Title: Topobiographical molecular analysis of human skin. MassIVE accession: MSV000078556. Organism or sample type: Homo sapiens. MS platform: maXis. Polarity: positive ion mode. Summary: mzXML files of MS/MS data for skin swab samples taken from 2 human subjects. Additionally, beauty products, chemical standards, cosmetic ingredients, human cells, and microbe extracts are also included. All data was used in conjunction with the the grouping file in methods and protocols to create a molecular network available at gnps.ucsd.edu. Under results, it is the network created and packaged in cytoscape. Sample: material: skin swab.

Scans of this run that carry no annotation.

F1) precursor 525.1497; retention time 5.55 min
119.0841: 84.4; 144.0783: 53.3; 157.0886: 51.1; 165.0886: 100.0; 179.1402: 53.3; 184.0699: 73.3; 193.1147: 55.5; 201.1508: 64.4; 227.1288: 53.3; 271.1571: 57.8; 295.0430: 60.0; 317.2542: 53.3; 337.1065: 100.0; 347.6903: 55.5; 360.6921: 66.7; 458.6769: 55.5; 522.2498: 57.8; 523.3295: 84.4

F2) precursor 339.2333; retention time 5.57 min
105.0322: 2.9; 145.0966: 2.9; 151.0941: 2.9; 160.1156: 2.8; 162.0687: 2.9; 163.0752: 9.0; 196.0404: 3.2; 215.1785: 2.8; 249.1226: 3.1; 263.0663: 3.4; 273.1873: 3.1; 292.0521: 3.5; 303.3096: 3.1; 304.2383: 3.4; 305.0954: 5.5; 305.2413: 2.9; 337.1025: 100.0; 337.2342: 6.8

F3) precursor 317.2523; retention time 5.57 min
93.0693: 6.9; 105.0317: 45.1; 106.0354: 11.0; 111.1146: 9.5; 137.0893: 7.9; 141.1237: 10.3; 149.0588: 100.0; 150.0603: 23.1; 155.1416: 9.7; 156.1431: 6.7; 177.0882: 39.0; 189.1539: 7.9; 193.1561: 11.0; 205.1263: 8.7; 235.2534: 7.4; 245.2265: 14.6; 263.2328: 9.2; 281.2444: 11.3

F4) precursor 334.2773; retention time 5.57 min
91.0542: 5.0; 105.0315: 53.2; 111.1154: 5.2; 115.0743: 4.7; 121.1015: 5.9; 122.9265: 5.0; 123.0796: 5.4; 125.0962: 5.6; 129.0495: 5.0; 149.0583: 100.0; 150.0631: 19.6; 151.0629: 13.5; 165.1559: 5.0; 263.2372: 14.0; 281.2451: 11.9; 282.2441: 5.2; 299.2583: 6.5; 316.9708: 5.6

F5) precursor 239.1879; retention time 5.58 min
95.0845: 12.9; 105.0343: 24.8; 119.0838: 8.2; 139.1126: 9.2; 163.0748: 100.0; 164.0779: 19.0; 173.0956: 10.5; 181.0852: 13.6; 191.1223: 9.2; 193.1947: 17.0; 203.1096: 8.8; 203.1810: 11.6; 211.2023: 13.3; 215.0881: 8.5; 221.1851: 12.9; 227.1250: 9.5; 237.1050: 10.5; 237.2244: 9.2

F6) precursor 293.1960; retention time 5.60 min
105.0689: 25.8; 133.0987: 25.8; 137.0614: 27.9; 147.1129: 24.7; 151.1119: 100.0; 152.1150: 59.1; 168.1537: 35.5; 177.1268: 75.2; 187.1441: 25.8; 195.1424: 32.3; 205.1309: 31.2; 209.1465: 27.9; 220.0853: 25.8; 223.1328: 57.0; 224.1287: 30.1; 247.1980: 38.7; 275.1962: 38.7; 291.1909: 37.6

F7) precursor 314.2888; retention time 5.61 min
105.0318: 25.4; 106.0351: 10.4; 107.0941: 8.1; 139.1103: 7.2; 149.0578: 100.0; 150.1353: 7.5; 173.9757: 7.5; 177.0898: 26.7; 180.0967: 7.8; 197.0076: 7.8; 252.0969: 7.8; 253.1112: 8.1; 273.0920: 7.5; 278.2282: 7.5; 294.2106: 7.8; 295.2248: 7.5; 296.2918: 48.2; 312.3265: 11.4

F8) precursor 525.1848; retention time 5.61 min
93.0667: 51.2; 105.0439: 60.5; 158.1119: 51.2; 195.0952: 53.5; 205.0324: 53.5; 228.1450: 51.2; 233.0752: 76.8; 239.1330: 53.5; 283.1914: 72.1; 291.1864: 58.1; 313.1315: 51.2; 321.2469: 58.1; 337.0995: 79.1; 365.1347: 72.1; 450.2932: 53.5; 459.0941: 65.1; 499.2283: 51.2; 523.3024: 100.0

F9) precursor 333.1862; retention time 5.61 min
105.0325: 21.5; 111.0431: 2.4; 111.9774: 2.6; 149.0587: 100.0; 150.0621: 12.5; 204.1025: 2.6; 205.0466: 2.6; 234.0475: 2.6; 239.9084: 3.0; 240.9781: 2.7; 290.0713: 2.6; 297.2189: 4.1; 298.2686: 2.7; 311.0662: 2.4; 313.1702: 2.8; 315.1965: 5.1; 316.1785: 2.4; 316.2068: 2.4

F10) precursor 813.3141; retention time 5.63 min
115.0509: 37.9; 118.0709: 40.9; 129.0683: 60.6; 149.0945: 42.4; 173.1323: 53.0; 244.0340: 37.9; 247.0090: 40.9; 251.1351: 66.7; 251.1793: 100.0; 259.0511: 48.5; 279.1045: 40.9; 339.1355: 36.4; 371.2194: 36.4; 451.2599: 37.9; 454.2186: 37.9; 514.2432: 36.4; 634.3736: 36.4; 810.4482: 40.9

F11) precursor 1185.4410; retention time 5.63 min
219.1102: 62.5; 225.1400: 58.9; 229.1190: 53.6; 259.1451: 64.3; 383.2382: 53.6; 563.3099: 53.6; 663.4142: 50.0; 825.3558: 51.8; 885.3951: 96.4; 945.4095: 66.0; 1005.4303: 100.0; 1006.4307: 57.1; 1065.4463: 73.2; 1066.4484: 53.6; 1067.4586: 53.6; 1107.5026: 58.9; 1125.4661: 67.8; 1126.4722: 62.5

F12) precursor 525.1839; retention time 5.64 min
127.1086: 50.0; 186.0741: 44.5; 193.1257: 42.6; 195.0924: 42.6; 212.1707: 44.5; 217.1575: 44.5; 247.1653: 42.6; 265.1440: 48.2; 282.1519: 50.0; 294.2171: 46.3; 320.6913: 44.5; 339.2343: 44.5; 345.1075: 46.3; 365.1234: 100.0; 391.2129: 46.3; 510.3103: 44.5; 522.3476: 64.8; 523.3225: 87.0

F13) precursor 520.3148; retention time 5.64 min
104.1067: 77.1; 105.0311: 55.3; 107.0879: 13.8; 124.9984: 54.2; 163.0756: 100.0; 164.0745: 13.8; 167.9605: 13.3; 184.0712: 93.0; 207.1387: 13.3; 221.1127: 18.6; 225.1071: 13.3; 282.1552: 13.8; 369.1324: 14.9; 436.7195: 18.1; 478.2856: 15.4; 498.5001: 15.4; 502.3369: 20.2; 518.3078: 20.7

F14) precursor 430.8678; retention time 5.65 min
98.9830: 100.0; 136.9265: 7.5; 208.9502: 74.6; 210.0590: 7.5; 210.9490: 30.9; 212.9446: 16.0; 217.1839: 6.8; 228.9615: 7.8; 251.0500: 8.5; 264.9174: 8.8; 296.0923: 7.2; 318.9215: 42.0; 320.9179: 50.1; 322.9110: 15.0; 401.2649: 7.5; 409.1972: 7.5; 411.3718: 8.1; 428.8892: 12.1

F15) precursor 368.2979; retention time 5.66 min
88.0759: 8.9; 95.0826: 7.1; 106.0838: 22.1; 165.1586: 7.1; 193.1230: 7.4; 265.1472: 7.7; 278.2298: 7.1; 279.2705: 7.7; 282.2751: 18.8; 285.2931: 8.0; 289.1443: 7.4; 290.1967: 7.1; 307.2585: 61.8; 308.2648: 8.0; 308.2885: 11.4; 365.1310: 8.9; 366.1378: 100.0; 366.2715: 7.4

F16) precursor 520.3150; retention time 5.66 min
104.1056: 100.0; 105.0320: 80.0; 117.0889: 35.2; 124.9977: 60.0; 148.1178: 26.7; 163.0736: 100.0; 164.0770: 26.7; 184.0724: 96.2; 184.9854: 25.7; 185.0717: 31.4; 221.1173: 38.1; 257.1474: 24.8; 301.0771: 22.8; 312.7130: 25.7; 337.1137: 22.8; 378.1735: 25.7; 411.3154: 30.5; 418.3531: 24.8

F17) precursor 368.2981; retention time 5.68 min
95.0857: 6.1; 106.0850: 14.9; 123.0014: 5.0; 137.1289: 5.2; 149.0604: 5.9; 193.0870: 5.9; 227.1310: 9.2; 255.1078: 5.0; 279.0446: 5.4; 291.1558: 6.5; 291.2237: 5.2; 307.2588: 33.1; 308.2679: 13.3; 313.1560: 5.4; 336.1579: 5.9; 349.3009: 5.6; 365.1369: 7.2; 366.1362: 100.0

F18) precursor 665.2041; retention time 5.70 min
105.0342: 6.2; 106.0371: 5.9; 167.1112: 6.2; 197.1136: 5.9; 215.0160: 6.2; 221.1365: 5.9; 231.1306: 5.9; 293.1676: 6.2; 302.1983: 6.2; 337.1017: 79.0; 338.1045: 36.5; 339.1150: 9.4; 351.1185: 100.0; 352.1213: 35.5; 365.1345: 18.0; 366.1417: 9.1; 483.2550: 6.4; 604.3979: 6.4

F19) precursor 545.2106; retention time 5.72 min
90.0547: 3.1; 95.0824: 4.7; 105.0314: 5.1; 137.0917: 2.9; 171.1420: 3.1; 176.1088: 3.4; 177.1049: 3.4; 207.1015: 3.1; 254.2091: 3.7; 261.1576: 2.9; 272.2200: 100.0; 273.2228: 25.4; 274.2320: 3.8; 337.1051: 19.5; 343.1562: 3.1; 500.9888: 3.1; 516.6849: 3.3; 543.3229: 3.3

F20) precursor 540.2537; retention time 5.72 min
101.0598: 5.0; 105.0326: 7.4; 111.0431: 4.6; 137.1361: 4.3; 167.9423: 4.5; 173.1008: 4.5; 177.0901: 34.2; 178.0932: 5.9; 195.1034: 4.2; 201.1086: 16.2; 272.2202: 100.0; 273.2201: 11.7; 377.1915: 20.0; 378.1980: 13.4; 402.2197: 6.7; 480.4880: 4.6; 495.9463: 4.2; 505.2351: 4.5

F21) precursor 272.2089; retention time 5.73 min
90.0530: 47.5; 91.0535: 11.2; 92.0599: 6.3; 95.0860: 16.2; 109.0992: 60.1; 110.1003: 5.7; 111.1185: 7.3; 123.1135: 24.8; 126.9845: 5.7; 135.1179: 6.0; 165.1617: 14.9; 183.1721: 100.0; 184.1759: 19.8; 225.9879: 6.0; 254.1593: 6.0; 254.2107: 15.9; 255.2145: 8.9; 257.2447: 8.4

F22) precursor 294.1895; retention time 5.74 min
116.0489: 52.4; 121.1016: 76.2; 131.0925: 52.4; 139.0048: 47.6; 139.1129: 54.8; 143.9232: 64.3; 173.1192: 52.4; 199.9767: 57.1; 211.0254: 50.0; 221.1159: 50.0; 241.1510: 100.0; 249.0630: 50.0; 257.1905: 42.9; 275.1606: 52.4; 275.1889: 54.8; 276.1891: 59.5; 278.2481: 50.0; 279.2373: 38.1

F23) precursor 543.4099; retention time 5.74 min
91.0524: 4.5; 105.0343: 9.8; 123.0434: 4.5; 150.0963: 4.7; 155.0767: 4.7; 165.1228: 4.7; 264.1187: 4.9; 272.2213: 100.0; 273.2238: 14.1; 303.1955: 5.9; 337.1077: 5.7; 374.2017: 4.7; 377.1913: 6.4; 488.2636: 5.5; 507.3683: 5.1; 511.4067: 4.7; 540.3367: 4.7; 541.4071: 5.9

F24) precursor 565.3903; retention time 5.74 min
113.0529: 7.8; 149.0581: 7.4; 175.0025: 9.6; 178.0959: 8.5; 188.0209: 8.2; 199.0528: 7.8; 203.1351: 7.4; 211.1785: 7.8; 220.1502: 8.5; 294.2010: 100.0; 295.2099: 41.1; 297.1949: 8.5; 335.2328: 8.9; 365.1327: 18.8; 383.1813: 7.8; 386.1604: 7.8; 406.2225: 8.2; 563.2759: 7.8

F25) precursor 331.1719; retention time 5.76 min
105.0331: 27.6; 105.0715: 4.9; 149.0586: 100.0; 150.0627: 10.3; 201.0438: 4.0; 223.0240: 3.3; 235.2110: 3.3; 267.1128: 3.2; 269.1931: 3.3; 273.2203: 4.1; 275.0835: 3.3; 289.1174: 3.5; 292.2902: 3.6; 295.0875: 3.5; 301.1531: 4.6; 313.2640: 4.6; 316.0373: 3.5; 329.0876: 3.6

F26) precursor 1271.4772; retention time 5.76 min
129.0662: 67.2; 199.1118: 62.3; 245.1316: 57.4; 257.1252: 52.5; 275.1396: 50.8; 299.2172: 54.1; 329.1814: 55.8; 649.3395: 52.5; 791.3716: 54.1; 851.3987: 62.3; 971.4128: 50.8; 1031.4648: 78.7; 1032.4397: 59.0; 1092.4592: 68.9; 1151.5094: 100.0; 1152.4933: 68.9; 1153.4856: 59.0; 1211.5265: 85.3

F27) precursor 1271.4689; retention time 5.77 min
147.0768: 27.3; 175.1119: 27.3; 207.1159: 48.8; 220.1149: 28.4; 410.2678: 34.1; 610.0005: 29.5; 971.4114: 29.5; 1031.4449: 28.4; 1032.4591: 29.5; 1091.4653: 68.2; 1092.4755: 36.3; 1151.4740: 38.6; 1152.4774: 30.7; 1168.1024: 30.7; 1211.4957: 100.0; 1212.5153: 70.4; 1267.5597: 37.5; 1268.5813: 33.0

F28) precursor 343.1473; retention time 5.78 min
97.0637: 4.5; 105.0310: 24.7; 106.0378: 10.3; 119.0863: 5.1; 123.1162: 4.7; 133.1056: 4.5; 163.0741: 100.0; 163.8657: 5.1; 164.0799: 11.5; 174.9894: 5.1; 227.0503: 4.7; 234.1480: 5.1; 251.0437: 4.5; 296.2975: 11.9; 297.2978: 4.5; 301.1358: 5.3; 323.2580: 6.0; 341.3501: 16.5

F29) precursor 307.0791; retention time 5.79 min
105.0317: 22.5; 107.0839: 8.8; 109.1018: 9.9; 135.0777: 8.1; 153.0871: 14.1; 163.0733: 100.0; 164.0780: 16.5; 165.0852: 20.8; 171.0985: 11.4; 179.1013: 8.6; 191.1086: 5.8; 193.1147: 7.3; 238.1257: 5.1; 245.1918: 6.6; 263.1949: 12.4; 273.1838: 6.9; 291.1934: 61.9; 292.2000: 15.6

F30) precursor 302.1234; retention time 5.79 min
105.0327: 47.6; 163.0740: 100.0; 164.0778: 14.8; 237.1174: 2.2

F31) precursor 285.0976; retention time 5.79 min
95.0857: 2.0; 105.0326: 57.0; 106.0359: 2.9; 107.0427: 2.1; 129.0857: 2.0; 149.0969: 2.6; 154.0707: 2.0; 155.0420: 3.0; 155.0693: 2.3; 161.1311: 2.8; 163.0741: 100.0; 164.0760: 17.9; 217.1937: 3.9; 268.2968: 2.2; 269.2126: 2.5

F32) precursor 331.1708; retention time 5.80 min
95.0702: 4.4; 105.0316: 20.5; 105.0730: 3.6; 107.0838: 3.9; 149.0579: 100.0; 150.0610: 15.9; 164.0694: 3.9; 167.1344: 3.7; 196.0628: 5.1; 198.0443: 3.7; 237.2215: 4.6; 241.0893: 4.2; 249.1164: 4.1; 264.1026: 3.7; 275.2253: 4.1; 289.1489: 5.8; 299.1587: 4.6; 300.9288: 3.7

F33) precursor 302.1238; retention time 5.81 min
105.0328: 32.2; 106.0364: 4.4; 109.0597: 2.5; 115.0722: 2.9; 119.0928: 3.0; 163.0743: 100.0; 164.0773: 10.5; 165.0779: 2.6; 177.1606: 3.0; 178.0924: 2.2; 210.9879: 2.8; 229.0528: 2.5; 265.2152: 2.2; 267.1600: 2.8; 285.2818: 3.4; 286.1400: 2.2; 300.1705: 2.4; 300.2325: 2.2

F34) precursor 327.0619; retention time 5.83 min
109.0638: 31.2; 152.0612: 65.0; 163.0681: 28.7; 215.0211: 42.5; 227.0875: 30.0; 228.0909: 28.7; 247.2027: 51.2; 267.2641: 73.8; 272.1007: 28.7; 285.2748: 100.0; 293.2064: 52.5; 299.1448: 32.5; 305.2891: 28.7; 307.2632: 58.7; 309.1459: 57.5; 310.3058: 37.5; 325.2009: 56.2; 325.2395: 31.2

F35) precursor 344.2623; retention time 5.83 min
105.0313: 35.1; 106.0463: 16.7; 109.1012: 7.7; 151.0502: 7.1; 163.0743: 100.0; 164.0765: 21.4; 204.0542: 7.4; 215.0369: 8.9; 221.1189: 6.8; 226.9693: 7.4; 239.2334: 8.0; 241.0707: 6.8; 248.9814: 8.0; 326.2651: 7.1; 327.0758: 26.5; 328.0782: 9.2; 342.2229: 8.0; 342.3451: 8.9

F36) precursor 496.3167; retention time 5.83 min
86.0963: 18.4; 98.9837: 24.7; 104.1039: 50.0; 124.9976: 76.0; 147.1153: 15.2; 184.0716: 100.0; 188.1054: 15.2; 197.1220: 16.5; 207.1702: 15.2; 221.0331: 16.5; 253.1839: 16.5; 261.1031: 16.5; 275.1988: 15.8; 319.2758: 16.5; 338.1037: 20.9; 367.6997: 15.8; 463.2956: 20.3; 478.3248: 29.1

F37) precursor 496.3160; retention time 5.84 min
93.0690: 9.8; 98.9838: 10.2; 104.1053: 83.9; 105.1065: 9.8; 117.0662: 11.8; 124.9980: 49.4; 126.0005: 9.8; 184.0724: 100.0; 186.0712: 12.2; 259.1084: 10.2; 261.1098: 17.6; 337.1026: 12.2; 362.0826: 10.2; 452.8277: 10.6; 461.2788: 12.2; 478.3252: 52.5; 479.3327: 15.3; 493.8629: 11.4

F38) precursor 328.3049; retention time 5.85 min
95.0837: 3.4; 113.0570: 3.1; 119.0796: 3.1; 127.1123: 3.6; 153.1243: 2.9; 179.0575: 3.6; 198.1252: 3.4; 201.1309: 3.5; 280.2968: 10.3; 281.2959: 3.6; 285.2766: 7.7; 286.2858: 3.1; 292.2982: 5.2; 293.2968: 5.3; 310.3068: 100.0; 311.3087: 18.6; 312.3114: 3.9; 313.2649: 3.2

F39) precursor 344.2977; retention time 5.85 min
103.0529: 5.9; 104.0524: 5.6; 105.0315: 64.1; 106.0364: 6.4; 106.0828: 10.9; 136.0461: 5.3; 163.0742: 100.0; 164.0765: 23.7; 170.0694: 6.9; 218.0724: 6.9; 225.2203: 6.1; 259.1660: 6.1; 261.1896: 6.1; 283.2622: 48.7; 296.3011: 5.6; 301.1320: 6.6; 335.1997: 5.6; 342.3521: 8.0

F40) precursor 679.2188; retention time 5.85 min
165.0128: 5.5; 203.1095: 5.7; 226.0744: 6.0; 243.1070: 6.4; 313.1699: 5.7; 319.6558: 6.7; 337.1018: 74.5; 337.2083: 6.0; 338.1055: 26.2; 365.1331: 100.0; 366.1365: 48.7; 368.1397: 6.0; 382.2203: 5.5; 398.6959: 6.0; 439.7490: 5.7; 471.3646: 6.4; 473.3066: 8.6; 618.8062: 5.7

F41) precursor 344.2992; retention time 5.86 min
105.0321: 64.9; 106.0410: 7.0; 107.0880: 7.3; 119.0580: 7.0; 163.0741: 100.0; 164.0755: 13.6; 165.0725: 7.9; 189.1074: 9.2; 213.1070: 7.3; 283.2614: 41.2; 284.1690: 7.0; 284.2552: 16.5; 289.2084: 7.6; 307.0919: 9.2; 312.2313: 8.2; 326.0934: 8.2; 342.2556: 8.5; 342.3519: 9.8

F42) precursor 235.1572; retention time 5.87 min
115.0721: 23.1; 122.1034: 22.0; 123.0477: 20.9; 124.0399: 20.9; 167.0572: 24.2; 173.1322: 28.6; 179.1047: 100.0; 191.0755: 41.8; 203.1322: 20.9; 209.0631: 23.1; 219.1365: 30.8; 233.0757: 58.3

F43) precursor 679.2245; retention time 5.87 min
179.0017: 6.6; 219.1395: 4.5; 227.9947: 4.6; 229.1550: 4.3; 254.0229: 4.5; 317.1761: 5.9; 337.1023: 51.5; 338.1078: 21.9; 351.1500: 4.5; 365.1324: 100.0; 366.1365: 27.2; 367.1444: 5.6; 368.1839: 7.6; 369.1994: 4.6; 395.2063: 5.9; 417.3084: 4.3; 456.2994: 4.6; 670.3320: 4.5

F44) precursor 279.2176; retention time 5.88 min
91.0524: 32.1; 93.0675: 32.1; 95.0845: 90.1; 107.0840: 30.5; 109.1002: 93.1; 121.1003: 42.8; 123.1135: 100.0; 137.1318: 54.2; 149.0218: 49.6; 163.1108: 46.6; 173.1292: 31.3; 181.1189: 44.3; 195.1359: 69.5; 209.1523: 49.6; 219.2061: 53.4; 237.1880: 30.5; 261.2248: 82.5; 277.2142: 95.4

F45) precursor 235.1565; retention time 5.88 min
105.0696: 53.1; 114.0954: 23.5; 117.0383: 29.6; 149.1309: 25.5; 179.1012: 15.3; 195.0285: 23.5; 205.0951: 23.5; 233.0764: 100.0

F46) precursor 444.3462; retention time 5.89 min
109.0991: 75.9; 151.1089: 75.9; 152.0905: 93.1; 237.1449: 79.3; 271.2586: 89.7; 283.1446: 86.2; 307.0643: 79.3; 311.3188: 82.8; 324.1327: 79.3; 326.2610: 100.0; 355.1416: 89.7; 357.3206: 82.8; 357.7078: 93.1; 367.0177: 79.3; 384.2719: 79.3; 427.3062: 100.0; 429.2729: 79.3; 442.3611: 82.8

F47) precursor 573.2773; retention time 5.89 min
107.0694: 7.7; 135.0832: 9.0; 155.0089: 13.8; 186.0686: 8.7; 233.0740: 9.6; 253.1524: 10.3; 262.1060: 9.3; 313.2727: 100.0; 314.2779: 22.5; 315.3413: 8.0; 318.0621: 7.7; 335.0752: 13.2; 337.1052: 38.9; 338.1108: 10.0; 365.1337: 22.2; 366.1403: 17.4; 393.2350: 12.2; 555.2871: 9.0

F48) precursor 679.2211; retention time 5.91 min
105.0322: 4.0; 149.0553: 2.4; 336.1581: 2.3; 337.1034: 100.0; 338.1043: 21.1; 338.2662: 4.0; 339.1021: 3.5; 341.1655: 2.6; 353.2021: 2.2; 357.2997: 3.6; 365.1341: 69.3; 366.1385: 22.6; 367.1405: 4.0; 368.1514: 3.2; 442.2253: 2.3; 501.2535: 2.3; 677.2402: 2.3; 677.3367: 3.6

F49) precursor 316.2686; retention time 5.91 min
96.0887: 8.1; 97.0637: 7.0; 105.0314: 35.6; 106.0842: 100.0; 107.0885: 21.5; 139.0717: 8.8; 149.0573: 98.3; 150.0584: 16.2; 157.0986: 7.4; 171.1187: 7.0; 178.0960: 8.8; 193.1230: 7.7; 255.2283: 53.9; 281.1276: 8.5; 298.2707: 22.9; 299.2724: 14.4; 301.2151: 10.9; 314.2901: 18.0

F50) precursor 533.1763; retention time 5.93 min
105.0319: 14.3; 106.0357: 2.3; 163.0724: 9.8; 164.0776: 2.1; 215.0151: 3.4; 359.0830: 3.1; 362.1265: 100.0; 363.1271: 8.8; 364.1227: 2.3; 381.0978: 2.3; 399.1105: 4.3; 503.1351: 26.9; 504.1380: 7.0; 505.1410: 2.8; 521.1469: 3.6; 531.3654: 2.7

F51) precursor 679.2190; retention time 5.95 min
149.0563: 3.3; 150.0597: 2.1; 154.0804: 2.2; 163.0783: 3.4; 167.1077: 2.1; 243.0999: 2.1; 292.1608: 2.3; 337.1027: 100.0; 338.1058: 19.2; 339.1078: 2.8; 341.2401: 2.1; 344.1562: 3.4; 365.1334: 73.0; 366.1361: 19.5; 367.1363: 5.0; 381.6960: 2.1; 405.1731: 2.1; 407.1966: 2.3

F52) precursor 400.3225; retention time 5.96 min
144.0998: 48.8; 179.0976: 53.5; 179.1748: 53.5; 181.1576: 55.8; 217.0374: 60.5; 229.1311: 51.2; 239.2344: 83.8; 241.1418: 51.2; 256.1601: 48.8; 281.2076: 48.8; 297.2964: 93.0; 305.3249: 53.5; 307.1584: 51.2; 329.1939: 62.8; 341.2646: 72.1; 342.2760: 100.0; 348.2058: 53.5; 355.2417: 62.8

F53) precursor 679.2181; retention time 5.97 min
157.0587: 3.7; 167.0984: 3.7; 243.0976: 3.7; 253.1872: 4.1; 259.2176: 4.3; 337.1029: 82.1; 338.1052: 17.4; 339.1088: 7.3; 357.3507: 3.7; 363.2131: 4.1; 365.1340: 100.0; 366.1367: 28.6; 379.1098: 3.7; 390.1991: 3.7; 441.2225: 3.8; 471.7211: 3.7; 649.3737: 3.8; 677.3443: 3.7

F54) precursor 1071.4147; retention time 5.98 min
147.1154: 48.1; 167.0843: 50.0; 183.1171: 100.0; 197.0412: 51.9; 221.1247: 75.0; 233.1300: 48.1; 236.1499: 50.0; 249.1668: 50.0; 282.1487: 48.1; 350.1861: 53.8; 450.2681: 80.7; 483.2510: 48.1; 591.2930: 53.8; 771.3661: 48.1; 831.3784: 78.9; 892.4085: 69.2; 1067.5148: 100.0; 1068.4967: 96.1

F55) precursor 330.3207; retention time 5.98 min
96.0848: 5.4; 105.0308: 17.5; 138.9651: 4.8; 149.0580: 100.0; 150.0596: 9.1; 155.1089: 4.2; 159.1010: 4.4; 209.1898: 4.8; 237.1297: 4.4; 253.2124: 11.7; 268.2958: 7.8; 286.2376: 4.4; 294.3167: 5.2; 310.2941: 4.2; 312.3248: 37.8; 313.3250: 17.7; 314.2675: 4.4; 314.3360: 4.2

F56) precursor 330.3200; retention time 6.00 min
95.0839: 4.5; 98.9847: 4.5; 105.0322: 24.1; 120.0638: 8.5; 149.0582: 99.4; 150.0643: 5.1; 229.1941: 5.5; 239.0867: 4.3; 253.0605: 4.3; 253.2106: 8.1; 275.1987: 4.9; 282.3107: 6.0; 291.2016: 5.1; 294.3147: 16.4; 294.3499: 4.5; 312.3240: 100.0; 313.1735: 5.1; 313.3269: 35.3

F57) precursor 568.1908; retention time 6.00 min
105.0315: 33.0; 106.0367: 5.3; 149.0583: 100.0; 150.0605: 9.6; 193.0837: 71.0; 194.0863: 6.9; 225.1488: 3.1; 295.0701: 2.0; 330.3368: 2.9; 341.1000: 54.1; 342.1042: 15.7; 343.1056: 5.1; 385.1249: 4.5; 551.1832: 2.7; 565.2855: 2.0

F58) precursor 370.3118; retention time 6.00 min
105.0329: 15.7; 105.0709: 11.2; 106.0861: 27.9; 135.1155: 14.2; 136.9311: 11.7; 183.1296: 10.7; 193.1643: 14.7; 215.1784: 11.2; 243.0131: 10.7; 251.2356: 11.7; 272.1235: 12.2; 295.7022: 12.7; 299.1914: 11.2; 309.2764: 100.0; 310.2826: 16.8; 317.6684: 14.7; 353.2641: 25.9; 354.2728: 20.3

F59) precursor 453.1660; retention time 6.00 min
107.0508: 44.2; 109.0990: 46.1; 131.0856: 50.0; 135.1178: 42.3; 149.0264: 55.8; 151.1405: 48.1; 173.0746: 51.9; 177.0895: 100.0; 206.1640: 42.3; 237.1203: 53.9; 243.1649: 46.1; 271.1339: 53.9; 312.2348: 48.1; 338.1181: 42.3; 361.8973: 42.3; 386.7308: 80.8; 433.3354: 42.3; 446.2687: 46.1

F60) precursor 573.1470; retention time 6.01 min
105.0334: 42.7; 121.0621: 33.3; 149.0589: 77.1; 150.0609: 100.0; 151.0635: 62.5; 193.0850: 47.9; 194.0885: 34.4; 227.1272: 44.8; 233.0764: 35.4; 261.1047: 54.1; 337.1048: 72.9; 338.1008: 41.7; 339.1097: 32.3; 342.1028: 62.5; 365.1357: 43.8; 539.3458: 34.4

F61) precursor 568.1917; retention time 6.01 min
105.0319: 42.3; 106.0363: 6.2; 149.0581: 100.0; 150.0615: 16.0; 151.0617: 3.7; 177.1579: 2.3; 193.0837: 53.9; 194.0876: 14.2; 245.1377: 2.9; 341.1003: 65.5; 342.1034: 22.4; 343.1077: 2.8; 366.1394: 4.0; 385.1218: 4.9; 386.1331: 2.3; 453.3400: 4.4; 551.1812: 4.6; 562.7285: 2.4

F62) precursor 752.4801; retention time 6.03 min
157.0961: 51.0; 163.0719: 81.6; 177.0971: 49.0; 207.1102: 49.0; 253.1429: 51.0; 277.2103: 65.3; 304.6790: 75.5; 365.1295: 83.6; 391.2051: 55.1; 394.2033: 55.1; 424.2458: 51.0; 454.3059: 59.2; 484.7293: 49.0; 654.3483: 53.0; 682.4370: 53.0; 735.4835: 100.0; 736.4818: 87.7; 750.3929: 75.5

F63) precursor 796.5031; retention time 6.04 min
163.0737: 66.7; 213.0375: 62.2; 227.1282: 55.5; 233.1845: 100.0; 279.0941: 53.3; 287.1667: 60.0; 309.6828: 53.3; 335.1528: 55.5; 362.1215: 95.5; 463.6980: 53.3; 467.7396: 57.8; 472.1487: 53.3; 485.2898: 95.5; 501.2829: 57.8; 691.2817: 75.5; 763.4673: 80.0; 779.5084: 68.9; 780.5253: 64.4

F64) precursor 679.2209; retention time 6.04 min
105.0312: 13.3; 150.0612: 5.6; 179.0045: 6.2; 197.1333: 4.8; 201.1311: 5.2; 319.1910: 10.6; 337.1031: 64.0; 337.2044: 10.4; 338.1009: 8.7; 338.2050: 6.0; 339.1002: 7.7; 355.2110: 6.0; 362.1211: 7.7; 365.1326: 100.0; 366.1375: 22.5; 367.1364: 11.9; 675.3038: 5.6; 676.3223: 6.0

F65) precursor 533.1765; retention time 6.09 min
105.0321: 14.9; 163.0734: 14.9; 341.0691: 2.7; 362.1266: 100.0; 363.1280: 12.5; 364.1240: 2.7; 381.0978: 9.6; 399.1105: 13.5; 400.1125: 2.4; 503.1373: 15.3; 504.1414: 4.3; 521.1440: 3.4

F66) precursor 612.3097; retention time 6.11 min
105.0319: 24.4; 111.0432: 13.4; 177.0895: 100.0; 178.0926: 15.5; 201.1099: 8.1; 273.1683: 35.2; 274.1693: 7.4; 317.1275: 7.9; 377.1934: 45.5; 378.1993: 13.7; 395.2016: 7.5; 401.2147: 61.9; 402.2172: 14.7; 473.2726: 20.2; 577.2984: 19.3; 578.3011: 7.8; 595.3114: 17.7; 596.3107: 6.5

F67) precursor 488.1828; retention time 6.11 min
105.0327: 13.3; 177.0896: 8.3; 182.0713: 6.3; 185.0078: 5.9; 221.9554: 7.0; 273.1689: 16.7; 275.0789: 24.5; 276.0922: 5.9; 317.1320: 100.0; 317.2094: 6.1; 317.8142: 7.7; 318.1319: 18.7; 338.0428: 11.0; 339.0507: 10.1; 385.1162: 10.6; 457.1752: 27.7; 472.3723: 6.3; 473.3377: 8.1

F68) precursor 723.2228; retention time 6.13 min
105.0315: 2.5; 163.0720: 3.8; 365.1430: 2.7; 381.1092: 100.0; 382.1120: 23.1; 383.1067: 11.7; 384.1093: 3.2; 555.2617: 2.5

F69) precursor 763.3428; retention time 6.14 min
105.0305: 10.0; 146.9814: 10.9; 163.0715: 16.0; 164.0780: 9.4; 179.0014: 13.1; 197.0117: 11.1; 221.0503: 17.1; 321.1423: 17.7; 362.1296: 10.6; 365.1322: 25.7; 366.1319: 11.1; 419.0750: 17.7; 421.2293: 100.0; 422.2350: 40.0; 435.0878: 11.1; 436.0897: 10.6; 437.0872: 11.1; 761.2266: 13.1

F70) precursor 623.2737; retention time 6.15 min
105.0302: 100.0; 107.0838: 71.9; 125.0562: 71.9; 163.0741: 75.0; 201.1086: 81.2; 243.0567: 96.9; 244.0123: 81.2; 253.2853: 81.2; 279.2141: 90.6; 287.9421: 75.0; 340.0294: 75.0; 365.1315: 81.2; 379.2492: 71.9; 384.2174: 90.6; 437.3596: 100.0; 440.2375: 84.4; 615.4238: 78.1; 620.3459: 93.8

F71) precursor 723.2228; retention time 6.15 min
133.1010: 3.4; 155.0866: 3.3; 163.1097: 3.5; 184.0734: 5.6; 213.9962: 3.0; 239.9639: 3.1; 245.1129: 3.1; 261.1096: 3.0; 364.1933: 3.5; 365.1361: 4.1; 378.2509: 3.9; 379.1513: 5.0; 381.1083: 100.0; 382.1118: 28.5; 383.1111: 10.9; 519.8173: 3.8; 573.1906: 3.1; 679.3554: 3.1

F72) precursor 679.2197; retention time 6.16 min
163.0718: 3.9; 337.1025: 47.7; 337.2010: 2.0; 338.1073: 10.1; 365.1338: 100.0; 366.1364: 23.1; 367.1410: 3.5; 368.1373: 2.0

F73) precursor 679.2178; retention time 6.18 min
94.0726: 2.2; 163.0737: 3.1; 245.1409: 2.3; 249.1635: 2.4; 309.2351: 2.3; 337.1023: 55.5; 337.1996: 2.9; 338.1051: 6.0; 343.1528: 2.3; 365.1338: 100.0; 365.3058: 3.8; 366.1365: 23.8; 367.1418: 5.9; 369.1844: 2.9; 421.2315: 2.7; 537.2172: 2.2; 641.4221: 2.3; 677.3411: 3.1

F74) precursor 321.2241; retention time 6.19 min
91.0505: 66.7; 105.0669: 69.7; 112.1205: 57.6; 149.1261: 60.6; 181.1495: 60.6; 207.1016: 60.6; 263.2370: 72.7; 279.1743: 60.6; 279.2673: 57.6; 279.3304: 72.7; 288.0568: 63.6; 303.2440: 57.6; 315.1895: 60.6; 319.2213: 100.0
